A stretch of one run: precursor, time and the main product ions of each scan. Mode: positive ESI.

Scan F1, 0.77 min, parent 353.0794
strong (>30%): 353.0789
medium (5-30%): 316.8517 351.1157 200.9007 239.9458 293.0093 337.2356 157.1008 169.0499 313.2141

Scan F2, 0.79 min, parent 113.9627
strong (>30%): 113.9619 97.0621 90.9464
medium (5-30%): 95.0470

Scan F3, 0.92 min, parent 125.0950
strong (>30%): 125.0948 107.0834
medium (5-30%): 97.1006 98.0589 83.0501 106.9895 107.0471 121.0254 91.0586

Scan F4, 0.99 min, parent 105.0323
strong (>30%): 105.0324 105.0688
medium (5-30%): 105.0124 105.4426

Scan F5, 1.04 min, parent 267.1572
strong (>30%): 267.1567 209.1169
medium (5-30%): 173.1343 134.9404 213.1258 238.0891 156.1004 200.0869 205.0851 257.1063

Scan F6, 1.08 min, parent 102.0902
strong (>30%): 102.0896 88.0224
medium (5-30%): 90.0278 97.0288 79.0188 84.9579

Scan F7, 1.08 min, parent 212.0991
strong (>30%): 149.0599 105.0321
medium (5-30%): 150.0630 106.0359 195.1052
weak (<5%): 195.1246 123.1008 193.0282 167.0322 121.0692

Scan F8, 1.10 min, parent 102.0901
strong (>30%): 102.0900 79.0168 97.0281
medium (5-30%): 87.9370 88.0207 96.9302 88.0004 84.9595 91.8895 88.1197

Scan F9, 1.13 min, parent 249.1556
strong (>30%): 136.0721 114.0897
medium (5-30%): 200.0646 154.0880 213.1086 110.0646 137.0767 215.0981 149.0953 109.0991

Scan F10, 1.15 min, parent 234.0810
strong (>30%): 234.0820 199.0980 197.0115 199.1287 105.0307 217.0236 117.0586 201.0752 181.0380 127.0780

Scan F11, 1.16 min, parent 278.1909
strong (>30%): 278.1915 233.1345 218.1143 151.0824 225.1146 93.0689 105.0721 145.0764 217.1014 211.0907

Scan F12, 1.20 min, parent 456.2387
strong (>30%): 163.0729 114.0897 433.1294 253.1156 209.1602
medium (5-30%): 283.1618 295.0553 233.0733 115.0969 225.1038

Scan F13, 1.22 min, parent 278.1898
strong (>30%): 278.1917 191.0558 259.0674 165.0879 101.0578 112.1348 261.1609 201.0922 233.1299 191.0871

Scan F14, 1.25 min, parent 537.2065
strong (>30%): 337.1041
medium (5-30%): 338.1044 225.1108 208.9790 185.0817 163.0661 305.1641 377.1668 305.1364 340.0444

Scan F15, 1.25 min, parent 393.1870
strong (>30%): 233.0772 234.0881 213.1132
medium (5-30%): 183.0982 377.3234 114.0903 238.9949 165.1236 261.1191 327.1611

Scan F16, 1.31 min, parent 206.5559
strong (>30%): 105.0311 187.0957 195.0909 123.0984 149.0975 167.0705 188.0724 171.1127 151.0701 113.0585

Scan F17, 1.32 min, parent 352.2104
strong (>30%): 114.0904 163.0741 237.0596 105.0307 183.0360 243.0437 183.0979 178.0521 277.1782 333.2946

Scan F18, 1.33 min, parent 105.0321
strong (>30%): 105.0322 105.0735
medium (5-30%): 105.1407 105.1672 105.4650

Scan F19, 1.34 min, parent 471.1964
strong (>30%): 261.1069 337.1028 233.0764 339.1130 245.0698 234.0799 227.0852 117.0972 267.1515 217.0937

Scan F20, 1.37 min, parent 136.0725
strong (>30%): 136.0714 89.0576
medium (5-30%): 90.0578 79.0558 128.9628 124.0509 95.0488 118.0954 83.0863 87.0258

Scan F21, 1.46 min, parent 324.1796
strong (>30%): 114.0904 183.0953 136.0697 235.0776 115.0917 215.0251 273.0734
medium (5-30%): 178.0760 105.0307 197.0422

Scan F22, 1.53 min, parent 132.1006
strong (>30%): 132.1003 86.0953
medium (5-30%): 130.0503 118.0414 115.0768 113.0586 115.9643 121.0997 113.9672 119.9518

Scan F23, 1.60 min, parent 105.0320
strong (>30%): 105.0317
medium (5-30%): 102.0191 95.0449 101.0297

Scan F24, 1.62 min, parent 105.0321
strong (>30%): 105.0320
medium (5-30%): 81.0334 95.0468

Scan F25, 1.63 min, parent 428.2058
strong (>30%): 114.0909
medium (5-30%): 334.0955 183.1032 188.8856 149.0585 164.0752 409.2052 182.0905 395.2800 170.0591

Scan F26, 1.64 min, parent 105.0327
strong (>30%): 105.0326 105.0715
medium (5-30%): 104.1059

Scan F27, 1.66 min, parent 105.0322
strong (>30%): 105.0332
medium (5-30%): 103.0539

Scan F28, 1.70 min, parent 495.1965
strong (>30%): 337.1062
medium (5-30%): 281.1006 338.1083 257.0554 300.0808 177.1171 186.0822 309.0901 181.0674 259.0768

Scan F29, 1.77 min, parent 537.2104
strong (>30%): 337.1053
medium (5-30%): 219.0577 338.1113 365.1415 127.0377 369.2027 225.1102 159.0625 365.1006 300.1223

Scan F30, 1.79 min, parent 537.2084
strong (>30%): 337.1042
medium (5-30%): 338.1052 225.1082 339.1111 365.1367 223.0928 353.0695 363.1772
weak (<5%): 271.1223 186.1228

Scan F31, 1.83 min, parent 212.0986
strong (>30%): 149.0589
medium (5-30%): 105.0319 150.0594 195.1034 167.0705 170.0824 167.1013 149.0936 163.0431 135.0397

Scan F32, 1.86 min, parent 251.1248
strong (>30%): 251.1239 209.0682 188.0780 105.0307 183.0496 218.0087 95.0469 109.0638 249.0617 93.9647

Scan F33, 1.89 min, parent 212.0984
strong (>30%): 149.0597 105.0321
medium (5-30%): 195.1010 150.0645 151.0753 107.0524 137.0953 193.0831 193.1230
weak (<5%): 97.8954

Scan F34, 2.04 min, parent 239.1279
strong (>30%): 163.0751 105.0311
medium (5-30%): 117.0930 187.0842 133.0926 223.1277 218.0702 152.0442 122.0355 137.1291

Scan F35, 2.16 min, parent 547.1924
strong (>30%): 337.1047
medium (5-30%): 338.1119 233.0784 365.1333 149.0573 283.1139 280.1250 208.9245 255.1213 237.0598

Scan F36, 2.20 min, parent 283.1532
strong (>30%): 283.1506
medium (5-30%): 179.1085 91.0566 159.0449 142.0871 189.1207 89.0604 255.0673 241.0151 223.1514

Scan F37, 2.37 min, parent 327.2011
strong (>30%): 327.2030 325.1624 133.0865 112.0852 273.1355 251.1361 177.1105 227.1090 309.1783 298.1278

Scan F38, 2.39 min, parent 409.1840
strong (>30%): 409.1848
medium (5-30%): 211.0956 391.1962 278.1642 276.1484 407.1904 227.1062 355.1830 379.1264 152.0710

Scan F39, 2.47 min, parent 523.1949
strong (>30%): 337.1052 338.1072
medium (5-30%): 283.1516 267.1169 339.1158 211.1313 281.1341 265.1440 181.0487 209.0774

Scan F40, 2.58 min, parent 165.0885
strong (>30%): 165.0906
medium (5-30%): 107.0511 109.0528 118.0889 124.0853 121.1043 119.0543 104.0571 120.0737 148.0460

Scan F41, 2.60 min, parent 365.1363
strong (>30%): 365.1355
medium (5-30%): 235.1570 349.1663 183.1196 177.1145 177.0220 346.0754 99.0376 349.1902 163.0382

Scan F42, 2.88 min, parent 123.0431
strong (>30%): 123.0442
medium (5-30%): 95.0838 95.0450 79.0534 88.0209 87.0574 104.9514 82.0261 105.0709

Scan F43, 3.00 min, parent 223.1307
strong (>30%): 223.1300
medium (5-30%): 207.1345 119.0795 205.0502 201.9217 151.0335 183.1060 91.0509 121.0625 99.0435

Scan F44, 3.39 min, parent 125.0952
strong (>30%): 125.0943
medium (5-30%): 81.0698 97.0991 104.9940 107.0864 83.0835
weak (<5%): 110.0375

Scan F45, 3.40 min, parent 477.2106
strong (>30%): 267.1205 267.1553 233.0791 265.1391 297.1490
medium (5-30%): 151.0366 279.1395 307.1989 268.1593 132.1008

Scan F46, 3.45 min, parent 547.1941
strong (>30%): 337.1057
medium (5-30%): 233.0785 338.1063 343.1094 339.1040 227.1232 181.0476 335.1854
weak (<5%): 337.1682 181.1204

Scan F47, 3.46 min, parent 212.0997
strong (>30%): 149.0594 105.0326
medium (5-30%): 150.0622
weak (<5%): 106.0361

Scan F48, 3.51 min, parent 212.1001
strong (>30%): 149.0592 105.0325
medium (5-30%): 150.0625
weak (<5%): 106.0347 193.1247

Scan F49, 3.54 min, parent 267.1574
strong (>30%): 267.1567
medium (5-30%): 183.1090 249.1424 141.0892 249.1938 250.1178 197.0955 137.0572 211.0737 131.1028

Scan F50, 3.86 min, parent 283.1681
strong (>30%): 107.0476 283.1718
medium (5-30%): 189.1271 165.0908 265.1398 111.0783 267.1588 247.1716 123.0786 161.0946

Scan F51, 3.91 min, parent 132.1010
strong (>30%): 132.1012 86.0944
medium (5-30%): 105.0674 91.0510 113.9630 113.0607

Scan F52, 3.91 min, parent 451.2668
strong (>30%): 451.2662 449.2487 417.2502
medium (5-30%): 245.1392 335.1814 99.0423 393.2220 377.1844 171.0977 433.2713

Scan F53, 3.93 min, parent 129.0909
strong (>30%): 129.0888
medium (5-30%): 97.0262 113.1179 111.0806 83.0791 109.1116

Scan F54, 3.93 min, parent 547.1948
strong (>30%): 337.1049 338.1067
medium (5-30%): 233.0788 213.1190 335.1847 339.1152 319.1592 249.1434 184.0770 373.2013

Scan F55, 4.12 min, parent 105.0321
strong (>30%): 105.0315
medium (5-30%): 83.6635 99.4198

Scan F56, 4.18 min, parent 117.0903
strong (>30%): 117.0887 89.0551

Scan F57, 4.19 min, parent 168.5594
strong (>30%): 105.0312 120.0824 157.0482 123.1095 150.1310 166.0559 154.0706 105.0678 109.0658 84.0421

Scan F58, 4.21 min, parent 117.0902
strong (>30%): 117.0913
medium (5-30%): 105.0328

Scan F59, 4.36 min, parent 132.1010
strong (>30%): 132.1019 86.0944
medium (5-30%): 109.1365 109.0887 113.9587

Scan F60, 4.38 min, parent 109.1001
strong (>30%): 109.0992
medium (5-30%): 94.0360 107.0840

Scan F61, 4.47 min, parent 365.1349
strong (>30%): 365.1340
medium (5-30%): 363.1783 133.0997 347.1370 363.2127 113.0982 348.2147 151.0994 185.0450 239.1300

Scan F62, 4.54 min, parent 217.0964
strong (>30%): 217.0967 105.0320 183.1019
medium (5-30%): 193.0832 96.0865 201.1118 114.0987 199.0788 204.0514 185.0992

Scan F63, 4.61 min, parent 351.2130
strong (>30%): 351.2129 349.1986 333.1947
medium (5-30%): 133.1037 226.1545 137.0951 111.0783 285.1140 121.0974 333.2831

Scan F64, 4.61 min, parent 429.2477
strong (>30%): 429.2493 125.0954 395.2773 233.0768 413.2283 243.1614 107.0819 427.2276 227.1280 412.2419

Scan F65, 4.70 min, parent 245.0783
strong (>30%): 245.0785
medium (5-30%): 146.1166 209.1545 236.1118 210.0810 140.1131 227.1302 97.0965 210.2626 99.0810

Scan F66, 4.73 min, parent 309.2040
strong (>30%): 309.2051 147.1163 293.2098 275.2015 135.1129 143.1078 177.1249 307.1878 159.1164 291.1943

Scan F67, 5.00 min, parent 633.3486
strong (>30%): 615.3337 227.1253 337.1073 213.1097 415.2264 245.1335 595.3067 255.1373 577.3658 409.2203

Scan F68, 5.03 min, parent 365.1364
strong (>30%): 365.1355
medium (5-30%): 243.1090 162.0751 325.2032 125.1338 250.9854 358.2506 107.0861 133.1087 184.0703

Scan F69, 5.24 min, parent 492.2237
strong (>30%): 163.0759 149.0220 105.0325 237.0778
medium (5-30%): 221.1146 149.0590 490.2794 239.1265 295.1175 341.1004

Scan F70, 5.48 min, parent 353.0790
strong (>30%): 353.0817 317.2165 351.2151 175.1135 103.0748 95.0452
medium (5-30%): 135.1140 237.1154 282.1454 126.0608

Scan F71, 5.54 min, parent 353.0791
strong (>30%): 353.0778 351.2034 337.2339 257.9522
medium (5-30%): 181.1534 180.1355 351.0882 306.1308 141.1081 93.0652

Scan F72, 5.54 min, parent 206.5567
strong (>30%): 105.0339 204.0518 195.0535 178.9995
medium (5-30%): 186.0284 100.0910 131.9761 106.0315 150.1215 202.0181

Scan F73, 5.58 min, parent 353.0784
strong (>30%): 353.0747 351.2179 114.1304 337.3075 335.1570
medium (5-30%): 95.0835 125.1068 317.2967 114.0901 336.2314

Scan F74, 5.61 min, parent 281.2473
strong (>30%): 263.2369 111.1143 179.1802 245.2203 281.2513 105.0314 217.1612 147.1115 155.1458 139.1492

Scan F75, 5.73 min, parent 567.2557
strong (>30%): 337.1050
medium (5-30%): 338.1078 565.3357 337.2329 339.2515
weak (<5%): 338.2337 239.1291 299.2618 533.3109 145.0979

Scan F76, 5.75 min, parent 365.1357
strong (>30%): 365.1379
medium (5-30%): 125.0559 125.1004 134.0898 318.1573 267.1617 133.0857 268.1684 101.0557 363.2583

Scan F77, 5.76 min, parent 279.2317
strong (>30%): 279.2328 161.1300 233.1275 167.1376 155.0815 141.1247 243.2126 178.0776 95.0852 191.0835

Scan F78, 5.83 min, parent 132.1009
strong (>30%): 132.1012 86.0950
medium (5-30%): 87.0976 76.0692 113.9629 113.9417

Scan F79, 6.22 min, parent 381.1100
strong (>30%): 381.1095
medium (5-30%): 363.3105 195.1324 289.1828 175.1540 373.7037 89.0607 265.1750 365.2688 277.7972

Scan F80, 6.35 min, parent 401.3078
strong (>30%): 271.1427 215.0665 187.0658 141.0491 169.0505 159.0625 299.2161
medium (5-30%): 243.1398 123.0343 225.1256

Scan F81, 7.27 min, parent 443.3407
strong (>30%): 443.3381
medium (5-30%): 441.3119 425.3364 107.0858 171.1152 409.3391 135.1138 389.1710 179.0666 185.1048

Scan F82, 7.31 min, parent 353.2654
strong (>30%): 353.2648
medium (5-30%): 207.0293 333.2058 153.0875 101.0596 87.8660 197.1006 123.1160 331.3008 248.2464

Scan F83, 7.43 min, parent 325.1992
strong (>30%): 325.1978
medium (5-30%): 141.0913 307.2965 163.1498 81.0657 293.1586 211.0907 271.2370 291.2718 85.1006

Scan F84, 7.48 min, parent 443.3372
strong (>30%): 443.3334
medium (5-30%): 441.3334 223.1426 315.0952 247.2455 173.1318 441.3767 111.0826 186.1393 389.1712

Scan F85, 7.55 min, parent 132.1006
strong (>30%): 132.1012 86.0946
medium (5-30%): 111.0176

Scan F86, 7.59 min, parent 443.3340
strong (>30%): 443.3332
medium (5-30%): 441.3372 233.0780 191.1792 173.0916 182.0557 311.2431 127.1161 369.3032 155.0764

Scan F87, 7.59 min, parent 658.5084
strong (>30%): 658.5087 177.1093 271.2639 133.0884
medium (5-30%): 641.4758 445.2244 469.3369 337.1013 433.3163 656.4319

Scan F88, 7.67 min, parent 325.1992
strong (>30%): 325.2002
medium (5-30%): 109.0991 290.0055 187.1469 247.2425 119.0891 183.1383 291.2695 117.0845 135.1138

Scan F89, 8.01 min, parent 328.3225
strong (>30%): 328.3223
medium (5-30%): 326.2022 114.0925 139.1465 163.1093 239.2441 177.1728 304.6714 309.0519 83.0845

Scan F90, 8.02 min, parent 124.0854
strong (>30%): 124.0875
medium (5-30%): 123.0890 123.0633 124.0365 124.1108
weak (<5%): 124.0532 123.8607

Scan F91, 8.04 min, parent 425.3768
strong (>30%): 425.3718 180.9882 407.3639 123.1146 187.1454 152.9941 95.0849 133.1011 215.1756 423.3548

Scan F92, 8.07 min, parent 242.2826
strong (>30%): 242.2827
medium (5-30%): 202.0598 125.0957 113.1303 223.1660 99.0434 152.1052 207.0950 224.8320 204.7730

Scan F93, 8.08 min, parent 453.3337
strong (>30%): 453.3336 451.3550
medium (5-30%): 201.1626 241.1924 95.0823 177.1635 137.1308 203.1786 223.1650 243.2112

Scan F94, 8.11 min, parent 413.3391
strong (>30%): 413.3353 145.0981 173.1308 411.3186 411.3604 395.3928 395.3636 385.3436
medium (5-30%): 237.2160 135.1156

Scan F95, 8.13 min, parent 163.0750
strong (>30%): 163.0727 105.0338 134.9590
medium (5-30%): 130.9480

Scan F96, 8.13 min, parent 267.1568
strong (>30%): 267.1548
medium (5-30%): 249.1465 107.0861 250.1672 167.1092 265.1394 99.0416 148.1284 250.1169 103.0518

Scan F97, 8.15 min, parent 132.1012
strong (>30%): 132.0994 86.0938
medium (5-30%): 115.0756 115.1203 86.0569 87.0945 120.0193

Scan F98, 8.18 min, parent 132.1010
strong (>30%): 132.1010 86.0947
medium (5-30%): 112.0147 127.0040 87.1055 111.0291 120.0388 117.9592 98.8753
weak (<5%): 109.0097

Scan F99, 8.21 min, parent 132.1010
strong (>30%): 132.1003 86.0948
medium (5-30%): 113.0141 114.0498 111.0259 98.9563 113.0838 116.9724
weak (<5%): 89.0344

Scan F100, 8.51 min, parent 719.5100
strong (>30%): 719.5092 133.0869 599.3434 717.4859
medium (5-30%): 710.9946 265.1643 117.0876 711.5108 525.2809 233.1741

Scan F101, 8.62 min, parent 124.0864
strong (>30%): 124.0861
weak (<5%): 107.0739

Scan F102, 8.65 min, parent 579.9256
strong (>30%): 267.1577 577.4022 337.1075 115.1090 233.1750 579.9239 295.2283 568.9241 301.7122 243.1735

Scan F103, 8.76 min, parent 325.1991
strong (>30%): 325.1984
medium (5-30%): 293.1811 323.1880 177.0060 294.1772 255.2039 269.1328 293.6830 282.1823 87.0425

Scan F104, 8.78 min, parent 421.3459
strong (>30%): 421.3458 217.1587 218.1600 293.1175
medium (5-30%): 121.1024 85.0970 180.9896 237.0479 171.1317 175.1448

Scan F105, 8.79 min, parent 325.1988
strong (>30%): 325.2001
medium (5-30%): 202.8694 205.1122 185.1509 267.2125 312.0929 323.1456 323.1843 284.2727 173.9753

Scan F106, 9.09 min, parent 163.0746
strong (>30%): 105.0312 163.0769
medium (5-30%): 122.0728 106.0394
weak (<5%): 120.9246

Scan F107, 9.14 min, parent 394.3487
strong (>30%): 394.3483
medium (5-30%): 377.3212 337.1110 123.1164 322.2569 377.3683 133.0826 106.0745 195.1204 324.9492

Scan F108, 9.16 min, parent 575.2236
strong (>30%): 337.1052 365.1354 261.1095
medium (5-30%): 366.1412 108.0876 338.1063 117.0890 573.4259 262.1096 233.0778

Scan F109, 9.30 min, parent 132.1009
strong (>30%): 132.1009 86.0946
medium (5-30%): 87.0983 111.0157 115.9644

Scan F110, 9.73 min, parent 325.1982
strong (>30%): 325.1984
medium (5-30%): 323.1835 238.2027 158.0187 269.1282 205.9697 87.0388 257.1382 223.0801 323.2558

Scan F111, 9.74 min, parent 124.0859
strong (>30%): 124.0858
weak (<5%): 92.0360 105.9718 84.0529 92.9863 87.0980 75.9911 89.0963 98.0192

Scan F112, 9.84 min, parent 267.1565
strong (>30%): 267.1571
medium (5-30%): 87.0426 151.0751 82.9450 183.1061 209.1243 132.9872 197.1204 249.1476 251.1659

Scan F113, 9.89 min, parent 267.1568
strong (>30%): 267.1579
medium (5-30%): 195.1307 180.0264 136.0633 138.0764 98.9905 249.0563 198.0740 136.0795 198.9786

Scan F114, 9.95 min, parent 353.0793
strong (>30%): 353.0800 226.9509 351.2107
medium (5-30%): 282.8531 158.9612 216.9211 217.9265 294.8834 197.0786 230.1364

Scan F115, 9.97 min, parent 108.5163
strong (>30%): 87.0006 90.9461 96.0086 105.0165 89.0045 98.0179 92.9462 106.0764 96.9869 99.1049

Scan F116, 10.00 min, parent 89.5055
strong (>30%): 87.0028
medium (5-30%): 77.9971 79.0159 86.0034 78.9987
weak (<5%): 77.0137 86.9518

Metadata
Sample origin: Homo sapiens
Instrument: maXis
Preparation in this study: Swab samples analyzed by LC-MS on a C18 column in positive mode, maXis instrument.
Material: skin swab, foot
Method: C18 column, positive mode, maXis
Data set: Surferbiome London
Repository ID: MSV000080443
